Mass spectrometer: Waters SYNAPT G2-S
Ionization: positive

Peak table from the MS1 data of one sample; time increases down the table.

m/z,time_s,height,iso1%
298.840,1343,2.0e2,-
248.883,1347,4.8e2,-
312.840,1347,4.1e2,-
185.885,1347,3.8e2,-
281.865,1347,3.2e2,-
327.831,1347,2.6e2,-
300.844,1347,2.2e2,-
139.989,1347,1.9e2,-
330.847,1352,5.9e2,-
411.765,1352,5.0e2,-
389.814,1352,5.0e2,-
360.880,1352,4.7e2,-
318.852,1352,4.7e2,-
387.803,1352,4.4e2,-
355.071,1352,4.0e2,-
348.885,1352,3.9e2,-
326.865,1352,3.7e2,-
401.799,1352,3.6e2,-
429.777,1352,3.0e2,-
384.796,1352,2.4e2,-
289.859,1355,6.0e2,-
330.851,1355,5.1e2,-
447.811,1355,4.5e2,-
286.882,1355,4.2e2,-
320.858,1355,3.5e2,-
380.824,1355,3.3e2,-
209.938,1355,3.2e2,-
289.903,1355,2.3e2,-
358.844,1355,2.1e2,-
392.818,1360,6.8e2,-
476.771,1360,4.3e2,-
464.782,1360,4.3e2,-
468.756,1360,3.8e2,-
379.791,1360,3.8e2,-
402.775,1360,3.6e2,-
375.812,1360,3.5e2,-
409.826,1360,3.0e2,-
184.891,1360,2.7e2,-
463.773,1360,2.5e2,-
401.772,1360,2.3e2,-
